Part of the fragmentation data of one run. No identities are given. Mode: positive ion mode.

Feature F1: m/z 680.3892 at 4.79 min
m/z (Th) | height
---: | ---:
59.0626 | 39
60.0826 | 5
223.0513 | 3
279.1133 | 4
335.1757 | 7
453.1225 | 7
509.1844 | 22
511.1945 | 3
512.1942 | 6
565.2485 | 16
621.3101 | 100
622.3118 | 6
624.3226 | 27
678.1858 | 4

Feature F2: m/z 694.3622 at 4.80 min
m/z (Th) | height
---: | ---:
509.1849 | 11
565.2473 | 7
579.5340 | 4
621.3104 | 100
680.3688 | 34
694.3665 | 17

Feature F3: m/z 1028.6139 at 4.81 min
m/z (Th) | height
---: | ---:
509.1861 | 6
565.2498 | 8
621.3114 | 100
638.3369 | 28
722.4279 | 35
1028.6169 | 8

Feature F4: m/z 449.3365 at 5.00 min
m/z (Th) | height
---: | ---:
59.0623 | 100
59.0886 | 3
149.0229 | 65
167.0352 | 11
191.0714 | 7
279.1567 | 12
391.2862 | 66
413.2707 | 47
413.3115 | 7
419.3215 | 8
419.3921 | 10
436.3446 | 68
449.3364 | 65

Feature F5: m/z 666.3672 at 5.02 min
m/z (Th) | height
---: | ---:
433.1511 | 3
509.1843 | 12
565.2457 | 8
621.3103 | 91
626.4080 | 6
643.2912 | 100
666.3695 | 99

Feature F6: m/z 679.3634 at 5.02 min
m/z (Th) | height
---: | ---:
59.0622 | 18
453.1211 | 3
509.1790 | 9
565.2509 | 11
621.3109 | 74
643.2913 | 37
666.3665 | 67
679.3626 | 100

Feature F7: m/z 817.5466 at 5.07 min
m/z (Th) | height
---: | ---:
163.1113 | 7
179.1060 | 15
219.1740 | 36
364.1865 | 5
470.2300 | 12
526.2927 | 9
576.2710 | 5
582.3552 | 7
616.1755 | 10
632.3323 | 14
688.3950 | 33
744.4575 | 16
800.5192 | 18
817.5464 | 100

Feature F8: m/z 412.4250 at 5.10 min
m/z (Th) | height
---: | ---:
59.0623 | 100
87.0457 | 15
88.1119 | 9
117.0906 | 7
149.0237 | 14
175.1356 | 7
203.1270 | 8
285.2962 | 6
354.3753 | 16
377.3775 | 5
395.2658 | 49
395.2978 | 16
395.3899 | 16
412.4242 | 68

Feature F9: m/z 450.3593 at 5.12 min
m/z (Th) | height
---: | ---:
59.0635 | 100
60.0577 | 3
60.0664 | 14
60.0829 | 7
149.0217 | 15
427.3769 | 51
433.3335 | 16

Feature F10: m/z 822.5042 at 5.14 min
m/z (Th) | height
---: | ---:
184.0726 | 35
386.1707 | 3
616.1823 | 3
675.4260 | 4
675.5419 | 92
822.5020 | 100

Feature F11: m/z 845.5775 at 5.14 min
m/z (Th) | height
---: | ---:
604.3353 | 4
675.5411 | 16
822.5000 | 100
845.5775 | 66

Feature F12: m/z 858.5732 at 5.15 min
m/z (Th) | height
---: | ---:
59.0619 | 4
387.2869 | 3
673.5162 | 37
675.5400 | 3
822.5002 | 14
845.5778 | 28
858.5661 | 100

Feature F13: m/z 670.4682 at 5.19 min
m/z (Th) | height
---: | ---:
119.0846 | 8
239.2354 | 7
385.2942 | 12
458.4136 | 3
501.3508 | 8
519.3685 | 19
519.3959 | 7
590.4504 | 5
608.4628 | 51
643.2901 | 100
653.3817 | 4
653.4406 | 28
670.4619 | 17

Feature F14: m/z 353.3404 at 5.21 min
m/z (Th) | height
---: | ---:
59.0644 | 16
69.0737 | 57
127.0901 | 35
149.0220 | 37
205.0860 | 15
209.0799 | 20
219.0546 | 38
219.0719 | 25
237.0663 | 16
279.0950 | 100
311.1701 | 6
313.1363 | 36

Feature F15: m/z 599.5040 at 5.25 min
m/z (Th) | height
---: | ---:
149.0230 | 100
167.0332 | 7
191.0688 | 3
279.1613 | 7
313.2724 | 7
391.2838 | 16
599.5001 | 40

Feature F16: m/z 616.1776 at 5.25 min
m/z (Th) | height
---: | ---:
279.1502 | 2
313.2772 | 7
391.2800 | 6
557.1640 | 21
599.2339 | 2
599.4143 | 8
599.4573 | 2
599.5026 | 56
616.1738 | 100

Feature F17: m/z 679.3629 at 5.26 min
m/z (Th) | height
---: | ---:
59.0625 | 12
184.0743 | 2
557.1647 | 2
571.3741 | 22
599.4940 | 3
616.1762 | 7
619.1798 | 2
630.4442 | 46
630.5033 | 3
679.3633 | 100

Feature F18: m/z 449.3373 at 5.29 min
m/z (Th) | height
---: | ---:
59.0623 | 100
59.0845 | 3
149.0227 | 16
449.3380 | 30

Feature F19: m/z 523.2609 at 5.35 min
m/z (Th) | height
---: | ---:
107.0505 | 5
131.0473 | 3
131.0845 | 7
144.0574 | 5
149.0228 | 8
159.0194 | 9
159.0797 | 50
215.0822 | 9
253.1245 | 6
279.1573 | 3
391.2819 | 15
413.2658 | 13
436.3418 | 21
523.2592 | 100

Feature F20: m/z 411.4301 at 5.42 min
m/z (Th) | height
---: | ---:
366.3686 | 3
388.2254 | 9
388.3521 | 100
388.3875 | 7
411.4304 | 16

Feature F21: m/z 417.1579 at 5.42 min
m/z (Th) | height
---: | ---:
147.1138 | 7
279.1176 | 4
361.0921 | 6
366.3686 | 7
388.3569 | 100
411.2948 | 13
411.4285 | 15
417.1563 | 80

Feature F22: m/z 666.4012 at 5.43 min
m/z (Th) | height
---: | ---:
621.3444 | 100
643.3269 | 46

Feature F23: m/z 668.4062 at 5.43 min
m/z (Th) | height
---: | ---:
595.3121 | 8
621.3425 | 100
623.3528 | 7
643.3245 | 32
651.3797 | 14
666.3730 | 17
666.4128 | 5

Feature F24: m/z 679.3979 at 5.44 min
m/z (Th) | height
---: | ---:
59.0622 | 14
159.0793 | 4
253.1228 | 4
340.3577 | 24
539.2547 | 6
595.3201 | 7
621.3431 | 83
623.3549 | 8
643.3222 | 27
649.3400 | 5
651.3813 | 20
666.3512 | 4
668.4123 | 7
679.3962 | 100

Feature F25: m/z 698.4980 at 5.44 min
m/z (Th) | height
---: | ---:
119.0852 | 19
340.3563 | 4
385.2953 | 2
519.3684 | 3
533.3530 | 2
621.3467 | 8
623.3564 | 1
643.3287 | 1
651.3851 | 2
653.4403 | 28
666.3733 | 2
679.3607 | 3
679.3967 | 13
698.4985 | 100

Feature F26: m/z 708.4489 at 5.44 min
m/z (Th) | height
---: | ---:
88.1133 | 6
621.3413 | 8
653.4417 | 36
679.4055 | 6
698.4969 | 100
708.4470 | 29

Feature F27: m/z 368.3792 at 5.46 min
m/z (Th) | height
---: | ---:
101.0593 | 38
101.0709 | 10
333.3394 | 35
351.2439 | 100

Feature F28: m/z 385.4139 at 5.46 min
m/z (Th) | height
---: | ---:
59.0622 | 9
88.1129 | 4
175.1339 | 10
333.3407 | 19
351.3526 | 18
368.2593 | 26
368.3795 | 100
368.4020 | 7
368.4216 | 18

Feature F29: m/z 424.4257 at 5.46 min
m/z (Th) | height
---: | ---:
59.0620 | 100
59.0715 | 34
141.1418 | 9
239.1514 | 9
326.1927 | 10
333.3457 | 21
351.3513 | 18
368.2455 | 27
368.3643 | 11
368.3841 | 26
385.3474 | 11
424.4302 | 46

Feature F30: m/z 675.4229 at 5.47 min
m/z (Th) | height
---: | ---:
469.3305 | 20
469.3640 | 100
675.4218 | 57

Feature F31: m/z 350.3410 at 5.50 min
m/z (Th) | height
---: | ---:
69.0721 | 12
88.1140 | 6
102.1251 | 2
287.8912 | 3
350.3398 | 100

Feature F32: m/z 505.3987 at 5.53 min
m/z (Th) | height
---: | ---:
59.0626 | 59
165.0914 | 6
251.0459 | 5
307.1084 | 5
363.1714 | 17
419.2318 | 9
429.3700 | 100
431.3681 | 5
447.3474 | 22
475.2928 | 15
492.4045 | 42
492.4347 | 81
492.6006 | 7
505.3990 | 37

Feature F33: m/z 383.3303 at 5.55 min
m/z (Th) | height
---: | ---:
81.0685 | 3
131.0934 | 5
133.1073 | 3
247.2564 | 3
279.0911 | 9
324.3701 | 3
331.3286 | 5
349.3412 | 12
366.3740 | 83
383.3296 | 100

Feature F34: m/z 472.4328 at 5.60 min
m/z (Th) | height
---: | ---:
149.0230 | 27
165.0906 | 5
289.1793 | 32
307.1891 | 6
316.9888 | 5
389.1459 | 4
414.2659 | 11
429.3718 | 24
447.2313 | 14
447.2854 | 7
447.3430 | 100
447.3759 | 5
447.4004 | 7
472.4329 | 28

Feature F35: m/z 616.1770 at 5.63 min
m/z (Th) | height
---: | ---:
469.3280 | 100
469.3687 | 72
557.1502 | 4
616.1751 | 52

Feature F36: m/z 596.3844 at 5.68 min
m/z (Th) | height
---: | ---:
327.0771 | 12
383.1400 | 26
439.2031 | 69
495.2643 | 49
551.3278 | 100
568.3481 | 6
596.3845 | 39

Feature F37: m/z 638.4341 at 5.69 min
m/z (Th) | height
---: | ---:
88.1130 | 24
223.0510 | 5
335.1779 | 5
439.2027 | 6
453.1161 | 6
495.2608 | 7
509.1816 | 22
551.3293 | 12
565.2429 | 14
596.3824 | 9
609.3810 | 29
609.4648 | 4
621.3083 | 89
638.4299 | 100

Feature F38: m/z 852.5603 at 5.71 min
m/z (Th) | height
---: | ---:
69.0459 | 4
547.4707 | 3
554.5143 | 5
569.4555 | 14
572.5240 | 10
573.5275 | 6
621.3109 | 3
693.4438 | 19
734.5790 | 7
752.5187 | 100
852.5651 | 34

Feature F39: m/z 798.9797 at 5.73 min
m/z (Th) | height
---: | ---:
149.0225 | 31
167.0332 | 11
184.0724 | 23
185.0800 | 3
219.1725 | 3
279.1578 | 13
391.2845 | 100
392.2883 | 13

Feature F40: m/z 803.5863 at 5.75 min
m/z (Th) | height
---: | ---:
219.1751 | 100
220.1784 | 76
221.1809 | 17
786.5325 | 26

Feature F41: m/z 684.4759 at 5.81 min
m/z (Th) | height
---: | ---:
119.0855 | 55
273.1899 | 5
291.2032 | 4
345.2103 | 8
345.2263 | 8
355.0679 | 3
531.4100 | 100
533.3708 | 6
643.3101 | 4
667.4563 | 71
684.4780 | 46

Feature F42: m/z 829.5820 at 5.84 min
m/z (Th) | height
---: | ---:
184.0730 | 17
792.5544 | 7
806.5654 | 94
829.5805 | 100

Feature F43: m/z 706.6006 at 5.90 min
m/z (Th) | height
---: | ---:
184.0742 | 100
185.0769 | 8
186.0788 | 6
703.5746 | 24

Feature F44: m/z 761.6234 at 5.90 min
m/z (Th) | height
---: | ---:
184.0740 | 43
185.0767 | 4
703.5748 | 100
706.5829 | 41

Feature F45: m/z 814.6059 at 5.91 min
m/z (Th) | height
---: | ---:
184.0742 | 17
603.5326 | 4
627.5361 | 24
629.5444 | 5
671.5034 | 6
703.5763 | 10
756.5546 | 100
761.5889 | 3
812.5541 | 25
814.6058 | 27

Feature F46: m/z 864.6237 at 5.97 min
m/z (Th) | height
---: | ---:
184.0731 | 13
806.5691 | 100
809.5785 | 17
864.6205 | 20

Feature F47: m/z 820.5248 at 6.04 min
m/z (Th) | height
---: | ---:
162.9564 | 2
184.0741 | 19
637.4584 | 1
761.4483 | 19
782.5687 | 30
820.5241 | 100

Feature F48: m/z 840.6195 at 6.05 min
m/z (Th) | height
---: | ---:
184.0735 | 14
761.4495 | 5
782.5681 | 100
820.5245 | 20
840.6176 | 29

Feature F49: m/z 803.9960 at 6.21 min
m/z (Th) | height
---: | ---:
184.0724 | 26
621.4816 | 11
717.5890 | 5
739.5745 | 3
745.4750 | 11
770.5664 | 100
782.5678 | 7
783.5710 | 12
784.5694 | 4

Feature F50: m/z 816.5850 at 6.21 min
m/z (Th) | height
---: | ---:
184.0717 | 34
621.4825 | 14
745.4738 | 15
758.5645 | 17
770.5658 | 18
782.5707 | 9
783.5693 | 9
803.6007 | 4
804.5475 | 86
806.5665 | 16
807.5702 | 27
808.5726 | 28
809.5782 | 9
816.5788 | 100

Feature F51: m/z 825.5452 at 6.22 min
m/z (Th) | height
---: | ---:
184.0724 | 22
478.3272 | 5
550.3310 | 5
645.4852 | 4
745.4690 | 6
758.5685 | 24
770.5680 | 6
782.5739 | 8
804.5519 | 30
806.5709 | 13
807.5698 | 32
808.5709 | 28
809.5740 | 7
816.5826 | 100

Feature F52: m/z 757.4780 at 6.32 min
m/z (Th) | height
---: | ---:
184.0733 | 100
185.0761 | 5
186.0777 | 3
719.5898 | 3
720.5544 | 74
720.5934 | 30

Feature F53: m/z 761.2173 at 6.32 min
m/z (Th) | height
---: | ---:
124.9995 | 3
184.0736 | 100
185.0764 | 25
186.0779 | 15
758.5657 | 10

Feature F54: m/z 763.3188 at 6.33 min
m/z (Th) | height
---: | ---:
184.0731 | 38
185.0759 | 16
186.0771 | 11
761.5765 | 100

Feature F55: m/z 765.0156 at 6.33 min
m/z (Th) | height
---: | ---:
184.0730 | 14
185.0760 | 6
186.0780 | 4
579.5323 | 86
580.5353 | 57
623.5007 | 30
624.5046 | 49
761.5759 | 100
762.5803 | 12

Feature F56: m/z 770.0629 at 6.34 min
m/z (Th) | height
---: | ---:
579.5338 | 100
580.5384 | 41
581.5407 | 25
758.5687 | 5
759.5701 | 5

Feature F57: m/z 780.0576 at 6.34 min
m/z (Th) | height
---: | ---:
146.9806 | 4
184.0726 | 23
575.5035 | 6
579.5296 | 54
580.5351 | 100
581.5385 | 80
597.4836 | 29
721.4746 | 41
752.5453 | 4
758.5675 | 29
759.5729 | 33
760.5747 | 12
770.5765 | 6

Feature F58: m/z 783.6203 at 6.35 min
m/z (Th) | height
---: | ---:
124.9999 | 5
184.0732 | 100
185.0761 | 29
781.0613 | 10

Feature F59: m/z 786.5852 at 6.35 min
m/z (Th) | height
---: | ---:
184.0735 | 28
185.0764 | 7
186.0772 | 2
783.5725 | 15
786.5897 | 100

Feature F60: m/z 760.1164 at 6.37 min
m/z (Th) | height
---: | ---:
124.9997 | 5
184.0730 | 100
185.0759 | 32
186.0776 | 9
758.1349 | 4

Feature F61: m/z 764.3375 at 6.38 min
m/z (Th) | height
---: | ---:
184.0737 | 19
185.0767 | 6
579.5335 | 100
623.5012 | 33
759.5728 | 6
760.5732 | 18

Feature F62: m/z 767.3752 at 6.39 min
m/z (Th) | height
---: | ---:
184.0733 | 22
579.5320 | 10
758.5693 | 100
759.5727 | 33
764.5352 | 6

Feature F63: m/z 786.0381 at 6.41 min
m/z (Th) | height
---: | ---:
184.0740 | 100
185.0766 | 17

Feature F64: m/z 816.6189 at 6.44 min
m/z (Th) | height
---: | ---:
184.0732 | 42
675.5347 | 5
758.5685 | 100
808.5833 | 52
816.6181 | 21

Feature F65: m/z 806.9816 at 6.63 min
m/z (Th) | height
---: | ---:
184.0735 | 100
623.5018 | 12
624.5028 | 5
747.4940 | 11
748.4968 | 7
784.5843 | 4
796.5853 | 95

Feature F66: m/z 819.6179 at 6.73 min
m/z (Th) | height
---: | ---:
184.0732 | 20
185.0763 | 2
573.4862 | 2
697.4797 | 4
756.5524 | 20
760.5845 | 4
761.5878 | 45
819.6099 | 100

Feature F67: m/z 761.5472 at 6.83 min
m/z (Th) | height
---: | ---:
124.9998 | 6
184.0731 | 100
184.9604 | 6
185.0757 | 34
759.1504 | 14

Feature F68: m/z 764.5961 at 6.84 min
m/z (Th) | height
---: | ---:
124.9989 | 1
184.0729 | 24
185.0754 | 9
186.0775 | 5
187.0807 | 1
579.5329 | 19
761.5850 | 13
764.5950 | 100

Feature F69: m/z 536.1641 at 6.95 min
m/z (Th) | height
---: | ---:
149.0430 | 7
167.0550 | 14
225.0421 | 4
239.0938 | 7
281.0503 | 12
299.0611 | 100
344.9757 | 13
359.0290 | 13
415.0375 | 23
503.1057 | 29
519.1367 | 24
536.1633 | 86

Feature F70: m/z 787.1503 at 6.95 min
m/z (Th) | height
---: | ---:
86.0978 | 5
125.0002 | 11
184.0729 | 100
184.9602 | 6
185.0751 | 21
524.3699 | 3
784.0788 | 4
785.0806 | 10

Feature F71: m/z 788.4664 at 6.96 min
m/z (Th) | height
---: | ---:
124.9999 | 4
184.0731 | 100
185.0760 | 38
186.0775 | 15
786.0797 | 9

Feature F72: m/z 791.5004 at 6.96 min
m/z (Th) | height
---: | ---:
184.0732 | 82
185.0760 | 28
186.0773 | 13
788.6039 | 100

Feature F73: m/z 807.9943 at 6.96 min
m/z (Th) | height
---: | ---:
146.9820 | 4
184.0732 | 76
185.0767 | 8
186.0771 | 3
603.5361 | 8
625.5164 | 26
749.5098 | 31
786.6000 | 48
787.5979 | 79
788.6046 | 100
790.6151 | 7
791.6132 | 62

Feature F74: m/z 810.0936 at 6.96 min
m/z (Th) | height
---: | ---:
124.9998 | 5
184.0734 | 100
184.9605 | 5
524.3712 | 4
808.0061 | 15
808.5827 | 10

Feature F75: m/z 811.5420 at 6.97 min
m/z (Th) | height
---: | ---:
124.9995 | 4
184.0729 | 100
184.9601 | 3
185.0755 | 25
809.0020 | 13

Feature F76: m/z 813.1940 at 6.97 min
m/z (Th) | height
---: | ---:
184.0736 | 100
185.0764 | 22
186.0774 | 8
811.6028 | 36

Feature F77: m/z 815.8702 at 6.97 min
m/z (Th) | height
---: | ---:
184.0730 | 33
185.0764 | 11
186.0774 | 6
812.6053 | 29
813.6112 | 100

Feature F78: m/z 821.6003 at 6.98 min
m/z (Th) | height
---: | ---:
184.0729 | 48
185.0759 | 9
186.0780 | 3
649.5118 | 7
786.6140 | 4
810.5979 | 27
811.6035 | 9
812.6102 | 14
813.6100 | 40
815.6194 | 100

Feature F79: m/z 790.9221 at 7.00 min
m/z (Th) | height
---: | ---:
184.0728 | 100
185.0759 | 43
186.0767 | 38
187.0805 | 8
628.5815 | 6

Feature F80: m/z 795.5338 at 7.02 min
m/z (Th) | height
---: | ---:
184.0725 | 38
185.0757 | 3
654.5493 | 8
786.5977 | 100
787.6006 | 80
788.6000 | 8
790.6069 | 3
793.5908 | 5

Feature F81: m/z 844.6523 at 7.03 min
m/z (Th) | height
---: | ---:
184.0722 | 14
786.5970 | 100
787.6008 | 7
795.6039 | 9
844.6484 | 16

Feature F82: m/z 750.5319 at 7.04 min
m/z (Th) | height
---: | ---:
184.0730 | 4
266.2849 | 1
279.2677 | 1
364.2603 | 14
387.2884 | 37
510.2986 | 2
579.5333 | 2
609.5212 | 10
732.5284 | 1
750.5408 | 100

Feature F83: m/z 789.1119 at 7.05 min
m/z (Th) | height
---: | ---:
184.0737 | 100
185.0765 | 28
186.0778 | 14

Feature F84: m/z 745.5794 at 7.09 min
m/z (Th) | height
---: | ---:
603.5341 | 23
604.5381 | 100

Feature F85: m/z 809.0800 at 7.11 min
m/z (Th) | height
---: | ---:
146.9815 | 7
184.0728 | 40
603.5343 | 10
604.5331 | 7
625.5147 | 34
626.5182 | 34
749.5070 | 36
750.5090 | 49
774.5974 | 100
786.6017 | 7
806.9948 | 3

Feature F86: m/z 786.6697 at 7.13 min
m/z (Th) | height
---: | ---:
124.9999 | 5
184.0733 | 100
184.9605 | 4
524.3693 | 3
784.0806 | 12

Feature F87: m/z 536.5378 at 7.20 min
m/z (Th) | height
---: | ---:
252.2712 | 6
253.2668 | 8
254.2745 | 4
264.2691 | 55
265.2728 | 100
266.2747 | 47
271.2787 | 3
282.2767 | 5
283.2792 | 17
284.2897 | 12
506.5161 | 8
506.5326 | 9
518.5191 | 17
518.5608 | 5

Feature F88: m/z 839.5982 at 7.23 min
m/z (Th) | height
---: | ---:
184.0729 | 76
185.0760 | 18
186.0769 | 10
655.5586 | 4
796.6176 | 100

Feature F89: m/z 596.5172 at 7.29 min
m/z (Th) | height
---: | ---:
57.0719 | 4
165.1260 | 4
221.1173 | 3
231.1705 | 4
249.1848 | 7
277.1792 | 24
299.2624 | 3
463.4122 | 16
519.4761 | 100
529.4614 | 12
533.4575 | 6
547.4686 | 61
579.4978 | 89
596.5248 | 73

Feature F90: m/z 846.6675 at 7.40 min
m/z (Th) | height
---: | ---:
184.0734 | 43
788.6158 | 100
811.6089 | 12
811.6675 | 33
846.6558 | 33

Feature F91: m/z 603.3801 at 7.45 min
m/z (Th) | height
---: | ---:
88.1169 | 32
223.0478 | 38
264.2697 | 14
271.2034 | 70
279.1140 | 100

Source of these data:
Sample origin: Mus musculus
Study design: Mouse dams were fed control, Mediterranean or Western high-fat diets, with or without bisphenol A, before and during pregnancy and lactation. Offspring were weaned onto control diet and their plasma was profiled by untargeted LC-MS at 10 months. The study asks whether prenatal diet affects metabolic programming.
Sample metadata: time: 10 months; treatment: maternal control diet plus BPA; material: plasma
Data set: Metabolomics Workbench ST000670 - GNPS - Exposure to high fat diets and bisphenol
